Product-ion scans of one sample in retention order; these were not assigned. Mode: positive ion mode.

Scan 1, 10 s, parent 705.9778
[84.9594,0.04] / [602.0290,0.16] / [622.0514,0.04] / [644.0118,1.00] / [645.0076,0.11] / [705.9749,0.16]

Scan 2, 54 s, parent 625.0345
[477.9893,0.04] / [540.0055,0.11] / [622.0290,1.00] / [623.0316,0.17]

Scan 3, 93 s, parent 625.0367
[477.9888,0.04] / [540.0051,0.11] / [622.0289,1.00] / [623.0312,0.17]

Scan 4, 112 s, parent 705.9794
[582.0176,0.05] / [602.0269,0.11] / [603.0337,0.05] / [644.0090,1.00] / [645.0136,0.08] / [705.9764,0.30]

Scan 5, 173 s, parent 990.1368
[369.1150,1.00] / [370.1176,0.15] / [644.0140,0.22] / [645.0137,0.05]

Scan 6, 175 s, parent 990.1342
[369.1160,1.00] / [370.1147,0.12] / [644.0070,0.24] / [645.0150,0.05]

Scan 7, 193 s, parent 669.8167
[87.0574,0.07] / [166.0849,0.16] / [173.0526,0.06] / [175.1047,0.05] / [185.0912,0.07] / [267.1360,0.14] / [287.0984,0.50] / [341.1428,0.14] / [358.1686,0.07] / [386.1699,0.18] / [457.2399,0.09] / [468.2097,0.06] / [485.2377,0.08] / [486.2293,0.08] / [501.2407,0.11] / [567.2621,0.05] / [584.3028,0.06] / [622.0302,1.00] / [623.0262,0.12] / [651.8115,0.05]

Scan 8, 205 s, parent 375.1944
[84.0817,0.06] / [120.0803,1.00] / [121.0846,0.08] / [129.1025,0.23] / [130.1038,0.04] / [157.0963,0.13] / [177.1023,0.39] / [226.1535,0.13] / [341.1819,0.05] / [361.2063,0.05]

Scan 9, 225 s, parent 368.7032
[70.0661,0.17] / [86.0966,0.05] / [110.0716,0.26] / [120.0793,0.11] / [121.0825,0.04] / [122.0720,0.12] / [150.0662,0.07] / [159.0938,0.07] / [162.0927,0.05] / [166.0617,0.04] / [167.0916,0.39] / [168.0944,0.05] / [178.0600,0.43] / [179.0621,0.05] / [195.0878,1.00] / [196.0910,0.07] / [207.1105,0.10] / [229.1552,0.17] / [249.0977,0.05] / [296.1338,0.04] / [306.1194,0.13] / [320.1344,0.06] / [324.1304,0.53] / [325.1310,0.06] / [360.1250,0.06] / [366.1413,0.08] / [367.1804,0.05]

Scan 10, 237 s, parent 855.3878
[120.0812,0.15] / [136.0760,0.08] / [155.0805,0.09] / [226.1181,0.21] / [283.1471,0.05] / [343.1981,1.00] / [344.2001,0.26] / [345.2047,0.05] / [350.1350,0.22] / [506.2642,0.06] / [738.3094,0.07] / [739.3137,0.04] / [855.3889,0.10]

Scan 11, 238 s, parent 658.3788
[70.0665,0.07] / [151.0393,0.06] / [157.1342,0.18] / [171.0767,0.04] / [181.0479,0.05] / [182.0808,0.04] / [185.1294,0.11] / [226.0836,0.07] / [228.1371,0.07] / [230.1162,0.04] / [244.0914,0.19] / [279.1333,1.00] / [280.1380,0.12] / [299.1713,0.18] / [327.2049,0.05] / [339.1649,0.06] / [340.1496,0.05] / [357.1771,0.19] / [383.1994,0.05] / [400.2172,0.06] / [410.2013,0.04] / [428.2125,0.24] / [429.2218,0.05] / [471.7221,0.04] / [496.2735,0.05] / [506.2611,0.05] / [541.2969,0.09] / [627.2935,0.05]

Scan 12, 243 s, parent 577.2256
[70.0662,0.04] / [86.0988,0.06] / [120.0806,0.07] / [129.1026,0.04] / [136.0755,0.06] / [141.0644,0.04] / [173.1276,0.06] / [215.1376,0.04] / [229.1544,0.04] / [445.1876,0.05] / [575.2156,0.05] / [577.2241,1.00]

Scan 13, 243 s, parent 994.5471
[671.3231,0.11] / [768.3777,1.00] / [769.3808,0.43] / [770.3826,0.10] / [994.5413,0.28]

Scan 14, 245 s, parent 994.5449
[671.3260,0.13] / [672.3262,0.04] / [768.3785,1.00] / [769.3805,0.39] / [770.3820,0.10] / [994.5455,0.22]

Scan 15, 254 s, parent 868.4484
[86.0965,0.09] / [120.0800,0.12] / [219.1483,0.51] / [233.1674,0.10] / [245.1306,0.07] / [247.1443,1.00] / [248.1464,0.12] / [249.1548,0.06] / [261.1591,0.06] / [315.2090,0.10] / [360.2275,0.83] / [361.2346,0.11] / [408.2236,0.07] / [463.2448,0.09] / [479.3020,0.08] / [507.2914,0.21] / [557.2225,0.05] / [566.7742,0.06] / [576.3336,0.05] / [615.3035,0.87] / [615.8091,0.49] / [616.3027,0.11] / [616.8031,0.06] / [688.8416,0.11] / [689.3370,0.14] / [689.8471,0.08] / [767.3632,0.07] / [868.4478,0.17]

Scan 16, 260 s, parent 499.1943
[86.1020,0.02] / [93.0324,0.03] / [110.0720,0.02] / [120.0800,0.03] / [126.0645,0.02] / [151.0379,0.15] / [153.0562,0.03] / [159.0961,0.03] / [185.0835,0.06] / [295.0822,0.02] / [355.1516,0.02] / [499.1917,1.00]

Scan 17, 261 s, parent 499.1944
[93.0360,0.05] / [120.0811,0.09] / [124.0762,0.05] / [130.0578,0.04] / [143.1182,0.05] / [151.0383,0.55] / [153.0544,0.08] / [185.0780,0.09] / [201.1237,0.05] / [211.0651,0.04] / [295.0798,0.07] / [499.1926,1.00]

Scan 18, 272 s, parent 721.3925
[173.1292,0.04] / [437.2472,0.03] / [472.2112,0.10] / [718.3783,0.03] / [718.8961,0.04] / [719.3851,0.03] / [719.8820,0.03] / [721.3885,1.00]

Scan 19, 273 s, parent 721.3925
[133.0875,0.07] / [136.0769,0.05] / [301.1573,0.07] / [472.2067,0.13] / [473.2179,0.09] / [718.3817,0.06] / [718.8807,0.11] / [721.3912,1.00]

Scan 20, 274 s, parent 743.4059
[89.0583,0.06] / [133.0854,0.11] / [177.1113,0.06] / [210.0909,0.06] / [217.1046,0.05] / [473.2106,0.04] / [740.3829,0.05] / [740.9008,0.06] / [743.4042,1.00]

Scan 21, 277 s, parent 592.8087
[343.1644,1.00] / [344.1674,0.25] / [466.2365,0.15] / [467.2384,0.07]

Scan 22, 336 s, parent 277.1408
[84.9599,0.06] / [173.0507,0.12] / [201.0456,1.00] / [202.0489,0.06] / [212.9480,0.04] / [219.0573,0.34] / [220.0595,0.05] / [277.1396,0.11]

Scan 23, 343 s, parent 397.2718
[193.1253,0.23] / [311.1479,0.24] / [397.2701,1.00]

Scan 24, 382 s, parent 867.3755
[453.1677,1.00] / [454.1691,0.31] / [455.1707,0.11]

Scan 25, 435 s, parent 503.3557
[217.1454,0.02] / [503.3551,1.00]

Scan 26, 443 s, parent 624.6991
[477.9896,0.05] / [540.0058,0.11] / [622.0291,1.00] / [623.0314,0.18] / [624.6980,0.05]

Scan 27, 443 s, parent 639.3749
[124.0782,0.04] / [133.0861,0.04] / [166.0897,0.04] / [365.1373,0.06] / [419.1851,0.02] / [595.6788,0.07] / [596.0076,0.03] / [637.3652,0.07] / [637.7016,0.03] / [639.3730,1.00]

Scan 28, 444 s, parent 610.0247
[82.9457,0.02] / [87.0438,0.03] / [89.0613,0.02] / [133.0864,0.09] / [200.9519,0.03] / [247.2047,0.03] / [317.2102,0.03] / [407.2020,0.03] / [451.2218,0.02] / [565.9945,0.06] / [566.6693,0.03] / [607.3921,0.02] / [608.0215,0.07] / [608.3552,0.07] / [610.0219,1.00]

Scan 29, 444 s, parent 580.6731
[121.0666,0.05] / [133.0876,0.05] / [177.1129,0.02] / [188.1037,0.02] / [244.1215,0.02] / [247.2017,0.04] / [407.2016,0.03] / [451.2351,0.02] / [452.2429,0.02] / [463.2443,0.02] / [495.2590,0.02] / [559.8051,0.02] / [578.6668,0.10] / [578.9967,0.07] / [580.6721,1.00]

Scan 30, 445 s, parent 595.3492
[89.0605,0.03] / [121.0668,0.02] / [124.0807,0.03] / [131.0797,0.03] / [133.0885,0.02] / [262.9183,0.02] / [287.1454,0.03] / [363.1732,0.04] / [407.1997,0.03] / [451.2341,0.04] / [495.2497,0.02] / [553.3074,0.03] / [580.6663,0.03] / [593.3403,0.10] / [593.6716,0.03] / [595.3477,1.00]

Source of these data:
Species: Homo sapiens
Mass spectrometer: maXis
Preparation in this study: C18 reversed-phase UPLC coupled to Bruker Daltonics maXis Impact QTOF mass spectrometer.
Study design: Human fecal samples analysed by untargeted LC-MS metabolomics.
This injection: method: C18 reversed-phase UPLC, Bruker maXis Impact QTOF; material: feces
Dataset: ONR - Human- QTOF
Accession: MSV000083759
